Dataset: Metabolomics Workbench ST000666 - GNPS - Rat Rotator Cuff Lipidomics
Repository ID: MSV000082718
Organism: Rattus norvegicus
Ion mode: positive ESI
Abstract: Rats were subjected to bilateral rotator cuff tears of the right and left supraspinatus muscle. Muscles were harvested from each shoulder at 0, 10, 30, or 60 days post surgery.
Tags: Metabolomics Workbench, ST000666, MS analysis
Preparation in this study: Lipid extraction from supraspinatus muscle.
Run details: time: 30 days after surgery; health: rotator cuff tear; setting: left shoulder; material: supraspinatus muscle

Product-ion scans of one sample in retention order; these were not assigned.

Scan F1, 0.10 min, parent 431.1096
237.0821		100
195.0355		84
371.0545		33
329.0069		8
431.1139		4
310.9960		4
116.9672		3
353.0427		2
348.9666		2
268.9494		2
134.9784		2
371.2647		1
348.2296		1
184.8556		1
406.8373		1
292.9866		1
371.2039		1
371.2287		1
274.9790		1
328.8719		1
370.8229		1

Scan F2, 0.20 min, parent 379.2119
149.0228		100
232.9633		36
214.9543		35
379.2090		17
275.0110		13
143.1544		11
172.9422		10
250.9759		9
274.9764		9
249.0753		9
296.1638		9
276.9767		9
319.0131		7
318.9797		7
236.1414		6
195.0360		5
276.9580		5
296.9580		5
293.0210		5
252.9094		5
296.0371		5
270.9227		5
336.9944		4
190.9552		4
59.0636		4
258.9558		3
256.9655		3
194.0918		3

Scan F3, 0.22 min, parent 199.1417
158.0112		100
98.9756		95
199.1431		62
140.0023		30
157.9734		30
157.0959		30
175.9841		25
176.0243		20
169.0811		12
56.9670		9
71.9535		9
180.9787		9
181.1134		9
116.9860		9
140.0396		9
54.9876		8
57.9377		7
97.9907		6
176.0432		6
126.9650		5
74.0979		5
181.0734		4
157.1338		4
138.9522		4
182.0791		4
159.0301		4
115.0492		4
59.0699		3

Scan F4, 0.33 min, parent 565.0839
371.0542		100
547.2247		27
195.0352		26
565.0833		15
329.0076		14
367.1621		12
241.1287		11
310.9955		6
349.1521		5
319.1407		5
196.0715		5
268.9493		3
529.2159		3
331.1382		3
353.0412		2
242.1329		2
170.0919		2
224.1023		2
307.1404		2
434.1656		2
548.2036		2
521.2524		1
283.1408		1
132.0760		1
385.1737		1

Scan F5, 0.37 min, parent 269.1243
137.0453		100
263.1114		79
112.8956		37
186.9954		29
104.9924		24
241.1300		8
241.1565		4
150.9784		3
176.0410		2
138.0548		2
262.9211		1
246.0812		1
262.2848		1
263.0704		1
258.1101		1
186.9657		1
224.1054		1
186.8278		1

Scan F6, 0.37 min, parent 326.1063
269.1098		100
263.1128		63
186.9946		31
192.0146		31
185.9604		26
137.0439		21
268.9983		19
207.9870		18
244.0765		12
265.9453		10
269.0736		6
112.8951		6
209.9810		5
167.9587		5
241.1330		5
114.8919		4
132.0754		4
167.0336		3
170.0343		3
165.9671		3
263.0796		3
185.0097		3
241.1566		3
265.9866		3
268.2609		2
176.0432		2
246.0845		2
194.0134		2

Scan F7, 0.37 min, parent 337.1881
269.1092		100
337.1862		53
263.1125		52
254.8539		42
192.0134		41
185.9590		29
186.9965		27
112.8960		26
262.7594		26
207.9885		24
114.8936		23
176.0392		19
138.9373		17
244.0797		17
301.0678		16
326.1295		15
268.9945		13
184.0940		13
268.8319		12
265.9510		10
263.1404		10
166.9501		9
236.9148		9
165.9686		8
208.9928		6
136.9394		6
151.9734		6
209.9860		6

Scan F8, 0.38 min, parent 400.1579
136.9407		100
201.9334		99
337.1882		96
269.1089		81
203.9321		80
301.9500		71
318.0452		55
192.0132		46
317.9245		46
219.9463		44
207.9875		43
176.0412		43
137.9434		42
218.9430		42
337.1426		38
263.1105		36
254.8544		33
316.9198		28
325.9071		28
300.9433		28
265.9437		25
185.9597		24
238.9156		23
184.0934		22
302.0685		20
301.0692		20
252.0109		20
235.9213		19

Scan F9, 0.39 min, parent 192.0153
192.0137		100
170.0319		78
149.9917		13
152.0216		13
169.9827		3
174.0052		3
150.9750		3
170.0949		2

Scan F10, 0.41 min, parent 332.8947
234.9175		100
136.9400		99
332.8947		19
267.1122		9
234.1834		1
168.9485		1
201.9335		1

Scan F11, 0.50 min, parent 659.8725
425.1362		100
317.0430		58
316.9204		42
234.9164		36
332.8934		28
414.8992		20
218.9415		18
415.0141		18
395.2060		15
512.8690		13
512.9965		11
512.9257		7
513.1644		6
381.9119		6
415.0419		5
513.2123		4
513.1324		4
176.8736		4
512.8898		3
513.0514		3
354.8795		3
430.8755		3
561.8730		3
201.9322		3
452.9691		3
397.9067		3
424.9662		2
388.0166		2

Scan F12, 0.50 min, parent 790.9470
425.1384		100
317.0419		89
316.9188		49
512.8757		39
395.2104		32
332.8938		31
659.9833		31
414.8970		30
731.1118		25
561.8883		25
423.0141		24
659.8032		23
415.0222		22
595.1280		21
731.0717		18
659.8457		15
341.0131		14
730.8786		14
599.8965		13
234.9161		13
201.9330		13
599.9799		12
730.9844		12
218.9455		11
731.1368		10
513.2543		10
730.9428		10
659.2743		10

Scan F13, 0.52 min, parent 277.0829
241.1295		100
277.0815		22
170.0915		14
153.0634		5
224.1008		4
180.1098		3
194.0942		2
241.0944		2
197.1379		2
112.8946		2
212.0992		2
168.1102		2
175.1190		2
157.0522		1
150.1020		1
209.0559		1

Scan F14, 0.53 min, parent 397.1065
385.0516		100
397.1066		68
241.1303		49
303.0475		30
325.0320		28
385.1588		24
349.0521		22
277.0822		21
385.2976		17
349.1750		15
385.1770		14
385.2023		12
349.2051		12
349.2180		11
212.8459		11
337.1947		11
385.1283		9
336.9810		9
385.2312		8
349.2968		7
385.3272		7
277.0984		6
385.2655		6
303.0677		6
287.0539		6
352.9894		6
349.3257		6
349.1088		6

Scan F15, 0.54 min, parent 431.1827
431.1808		100
401.0257		97
341.0065		80
303.0518		70
234.9156		44
332.8970		37
397.1036		32
401.1866		26
166.9500		25
319.0449		24
385.0506		24
237.0838		23
318.9183		21
401.2112		19
220.9426		18
401.1436		17
397.2464		17
401.2528		17
235.0508		17
303.0240		17
136.9391		15
401.1630		15
370.8465		15
385.1577		14
397.1700		14
328.8271		12
401.1114		12
195.0337		10

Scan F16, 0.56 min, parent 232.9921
232.9900		100
228.1966		60
175.1461		29
193.1584		29
214.1798		22
154.1207		22
211.1705		18
172.1333		11
228.1159		6
210.1781		6
147.1183		5
151.1128		4
170.0898		4
196.1681		3
146.8769		3
145.1017		3
149.1311		3
211.0942		3
165.1623		2
214.1559		2
211.1362		2
196.8761		2
175.1161		2
155.1006		1
217.1501		1
193.1286		1
168.1340		1
151.1480		1

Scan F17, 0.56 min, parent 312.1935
312.1927		100
59.0632		33
266.1497		15
294.2153		14
232.9881		9
165.0578		9
149.0242		8
295.2114		7
266.1971		7
135.0769		5
221.1217		5
183.0695		4
228.1990		3
57.0737		3
295.1969		2
211.1311		1
193.1207		1

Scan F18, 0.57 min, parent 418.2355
409.1609		100
387.1789		57
418.2333		20
404.2055		15
408.9889		10
387.0137		8
409.2755		7
326.2104		7
267.1239		6
409.0093		5
404.2791		5
409.1308		4
409.1969		3
369.1672		3
409.2535		3
251.1774		2
409.2176		2
265.1304		2
404.2549		2
409.3082		2
407.8553		2
263.0878		1
367.2295		1

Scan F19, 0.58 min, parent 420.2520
420.2523		100
409.1628		61
387.1790		34
418.2391		17
408.9999		11
326.2137		5
267.1201		5
404.2131		5
283.1175		5
404.2777		4
418.2114		4
409.2212		4
418.1767		4
265.1085		3
387.0140		3
409.2635		2
418.2896		1
407.8723		1
403.1740		1
402.2003		1
217.0306		1
418.3063		1
387.2990		1
326.1909		1
119.0473		1
241.1183		1
409.2466		1
409.2980		1

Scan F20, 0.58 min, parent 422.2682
422.2652		100
420.2517		52
409.1594		21
387.1811		11
418.2332		5
404.2045		4
420.2034		4
409.0051		4
420.3283		3
195.0338		3
418.2540		2
418.3213		2
283.1208		2
404.2663		1
418.2848		1
326.2037		1
265.1049		1
403.1762		1
362.1050		1
418.1953		1
381.1751		1
420.0797		1

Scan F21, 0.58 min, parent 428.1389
422.2647		100
420.2500		36
428.1378		27
409.1605		12
136.0614		6
387.1757		5
418.2364		4
409.2252		3
418.2915		3
387.0033		2
326.2101		2
409.0014		2
404.2178		2
404.2729		2
420.9339		1
285.1235		1
420.2096		1
422.1792		1
409.2067		1

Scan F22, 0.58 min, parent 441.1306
422.2648		100
428.1402		50
420.2499		32
441.1286		24
428.0353		18
409.1561		12
409.1744		9
387.1797		6
428.2747		4
418.2299		4
59.0646		3
405.0108		3
195.0384		3
409.3008		2
409.3151		2
136.9312		2
428.2520		2
428.1779		2
272.9714		2
422.2117		2
420.9576		2
409.1203		2
325.0239		2
428.0999		2
418.1642		2
409.2089		1
404.2022		1
387.0159		1

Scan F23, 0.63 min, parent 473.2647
473.2644		100
59.0635		22
453.1671		11
412.9614		1

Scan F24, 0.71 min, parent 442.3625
415.2123		100
442.3643		30
59.0633		16
432.2367		15
281.1419		10
432.2883		4
432.1902		4
397.2008		3
432.3303		3
238.0868		2
387.1881		2
368.2910		2
408.9994		2
407.3123		2
432.3768		2
413.9036		1
195.0408		1
353.0819		1
366.3079		1
331.1320		1

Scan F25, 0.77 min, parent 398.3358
137.0444		100
349.0535		39
59.0628		33
398.3345		29
349.2510		12
349.1969		6
349.3063		4
307.9945		4
220.1095		4
349.1693		1
332.2748		1
331.2676		1

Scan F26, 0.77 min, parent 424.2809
424.2841		100
59.0626		32
398.3339		19
349.0527		18
349.2805		13
398.2591		9
366.2950		8
230.2426		7
398.2935		7
137.0414		6
398.2354		5
349.1864		5
349.3327		5
239.1443		5
398.3766		4
381.2910		4
149.0234		4
406.2974		3
348.9769		3
349.2168		3
326.0178		3
184.0726		2
179.1360		2
349.2470		2
380.2767		1
155.1099		1

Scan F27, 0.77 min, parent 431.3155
424.2817		100
424.3557		33
431.3214		26
237.0844		21
195.0352		20
398.3358		13
389.3290		10
395.2938		9
275.0014		7
349.0665		4
424.3353		4
398.2677		4
406.3329		3
368.3198		3
197.1391		3
239.1469		3
177.1263		3
237.1862		2
413.3105		2
398.3019		2
350.2983		2
331.2522		2
116.9619		2
303.1370		2
169.0999		2
59.0634		2
155.0809		2
266.1637		2

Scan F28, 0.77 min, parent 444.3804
444.3799		100
424.2796		86
431.3171		85
59.0626		81
431.1845		48
395.2933		46
237.0820		45
424.3643		42
424.3453		40
195.0349		37
424.3000		23
349.1852		19
398.3431		18
431.2421		15
431.1241		10
407.3344		10
275.0013		10
367.3054		10
398.3163		8
366.3177		8
349.2839		8
424.2332		6
398.2533		6
389.2692		6
189.1238		6
184.0678		5
431.0400		4
389.0285		4

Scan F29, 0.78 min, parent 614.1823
614.1819		100
473.2624		16
555.1683		15
444.3780		5
424.2797		5
431.3170		3
496.1515		3
424.3512		2
473.3138		2
431.1893		1
195.0346		1
541.1515		1
395.2940		1
237.0863		1
444.2272		1
424.3063		1
408.9905		1
473.1717		1
473.3603		1
431.2621		1
349.2798		1
431.2169		1
424.2172		1
349.0529		1

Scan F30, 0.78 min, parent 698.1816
614.1822		100
656.1685		34
638.1573		29
698.1785		26
555.1671		19
473.2632		9
594.1716		7
521.1404		6
626.1550		3
424.2831		3
496.1612		2
444.3704		2
674.2467		2
431.2028		1
431.3143		1
593.1633		1
579.1413		1
614.1108		1
498.1567		1
